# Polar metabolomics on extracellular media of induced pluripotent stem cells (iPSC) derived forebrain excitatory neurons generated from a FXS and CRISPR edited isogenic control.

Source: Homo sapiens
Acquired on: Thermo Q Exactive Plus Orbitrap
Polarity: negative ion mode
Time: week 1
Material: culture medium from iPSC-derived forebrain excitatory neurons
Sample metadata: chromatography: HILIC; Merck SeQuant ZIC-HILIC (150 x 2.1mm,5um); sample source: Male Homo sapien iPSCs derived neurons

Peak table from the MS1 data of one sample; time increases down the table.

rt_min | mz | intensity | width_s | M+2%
15.15 | 256.095 | 2.8e4 | 7 | -
15.20 | 267.100 | 5.9e4 | 6 | -
15.20 | 231.088 | 4.7e4 | 11 | -
15.20 | 231.100 | 3.5e4 | 7 | -
15.20 | 110.071 | 3.3e4 | 13 | -
15.20 | 250.085 | 3.2e4 | 7 | -
15.20 | 273.111 | 3.0e4 | 10 | -
15.20 | 144.066 | 3.0e4 | 22 | -
15.22 | 128.034 | 2.0e5 | 46 | -
15.22 | 116.932 | 3.8e4 | 6 | -
15.22 | 96.044 | 2.9e4 | 15 | -
15.22 | 141.091 | 2.9e4 | 7 | -
15.25 | 180.041 | 4.6e4 | 17 | -
15.25 | 188.082 | 4.0e4 | 13 | -
15.25 | 95.060 | 3.2e4 | 7 | -
15.25 | 176.941 | 2.9e4 | 9 | -
15.25 | 270.100 | 2.9e4 | 4 | -
15.27 | 74.992 | 1.8e5 | 38 | -
15.30 | 91.039 | 3.0e4 | 10 | -
15.32 | 200.173 | 4.1e4 | 35 | -
15.32 | 117.055 | 4.1e4 | 12 | -
15.32 | 93.000 | 3.4e4 | 28 | -
15.32 | 216.052 | 3.2e4 | 7 | -
15.32 | 159.893 | 3.0e4 | 38 | -
15.34 | 117.020 | 1.6e5 | 6 | -
15.34 | 149.054 | 7.3e4 | 28 | -
15.34 | 97.003 | 5.7e4 | 10 | -
15.34 | 76.003 | 5.5e4 | 16 | -
15.34 | 126.019 | 5.5e4 | 26 | -
15.34 | 127.014 | 5.2e4 | 30 | -
15.34 | 149.082 | 4.6e4 | 23 | -
15.34 | 119.043 | 4.3e4 | 9 | -
15.34 | 71.012 | 3.7e4 | 112 | -
15.34 | 120.971 | 3.2e4 | 39 | -
15.34 | 212.878 | 3.1e4 | 9 | -
15.34 | 83.013 | 3.0e4 | 13 | -
15.34 | 84.027 | 2.8e4 | 26 | -
15.37 | 98.035 | 9.2e4 | 41 | -
15.37 | 155.045 | 4.5e4 | 15 | -
15.37 | 136.039 | 3.8e4 | 16 | -
15.37 | 156.894 | 3.3e4 | 23 | -
15.37 | 137.071 | 2.9e4 | 9 | -
15.39 | 218.068 | 6.8e4 | 35 | -
15.39 | 128.071 | 4.2e4 | 23 | -
15.42 | 206.046 | 2.9e4 | 9 | -
15.44 | 199.133 | 3.9e4 | 44 | -
15.44 | 76.990 | 2.8e4 | 17 | -
15.47 | 185.118 | 3.1e4 | 15 | -
15.49 | 94.003 | 1.9e5 | 16 | -
15.49 | 117.020 | 1.6e5 | 10 | -
15.49 | 137.046 | 1.0e5 | 23 | -
15.49 | 185.046 | 9.2e4 | 35 | -
15.49 | 243.100 | 9.2e4 | 15 | -
15.49 | 104.024 | 9.1e4 | 15 | -
15.49 | 118.004 | 8.7e4 | 15 | -
15.49 | 244.084 | 8.0e4 | 6 | -
15.49 | 94.040 | 7.9e4 | 33 | -
15.49 | 240.089 | 7.8e4 | 19 | -
15.49 | 232.084 | 7.7e4 | 15 | -
15.49 | 188.093 | 7.4e4 | 25 | -
15.49 | 223.074 | 6.9e4 | 8 | -
15.49 | 115.014 | 6.5e4 | 6 | -
15.49 | 253.084 | 6.3e4 | 15 | -
15.49 | 174.041 | 6.2e4 | 15 | -
15.49 | 144.019 | 5.9e4 | 22 | -
15.49 | 220.084 | 5.4e4 | 15 | -
15.49 | 201.089 | 5.3e4 | 6 | -
15.49 | 217.084 | 5.3e4 | 7 | -
15.49 | 135.038 | 5.2e4 | 17 | -
15.49 | 215.068 | 5.0e4 | 28 | -
15.49 | 227.069 | 5.0e4 | 8 | -
15.49 | 168.041 | 4.9e4 | 13 | -
15.49 | 93.045 | 4.9e4 | 25 | -
15.49 | 229.073 | 4.8e4 | 3 | -
15.49 | 215.057 | 4.7e4 | 23 | -
15.49 | 251.105 | 4.6e4 | 8 | -
15.49 | 257.116 | 4.6e4 | 8 | -
15.49 | 188.046 | 4.4e4 | 20 | -
15.49 | 178.073 | 4.4e4 | 26 | -
15.49 | 221.068 | 4.3e4 | 6 | -
15.49 | 194.057 | 4.3e4 | 15 | -
15.49 | 137.054 | 4.3e4 | 25 | -
15.49 | 164.057 | 4.2e4 | 19 | -
15.49 | 141.020 | 4.0e4 | 7 | -
15.49 | 122.071 | 3.9e4 | 23 | -
15.49 | 168.077 | 3.9e4 | 23 | -
15.49 | 106.036 | 3.9e4 | 16 | -
15.49 | 216.052 | 3.8e4 | 12 | -
15.49 | 124.014 | 3.6e4 | 20 | -
15.49 | 139.014 | 3.5e4 | 19 | -
15.49 | 72.008 | 3.5e4 | 19 | -
15.49 | 135.894 | 3.4e4 | 42 | -
15.49 | 170.072 | 3.3e4 | 16 | -
15.49 | 122.054 | 3.1e4 | 13 | -
15.49 | 181.051 | 3.1e4 | 7 | -
15.49 | 121.003 | 3.0e4 | 9 | -
15.49 | 140.034 | 2.9e4 | 6 | -
15.49 | 96.044 | 2.8e4 | 13 | -
15.51 | 187.073 | 4.4e4 | 13 | -
15.51 | 72.992 | 4.1e4 | 19 | -
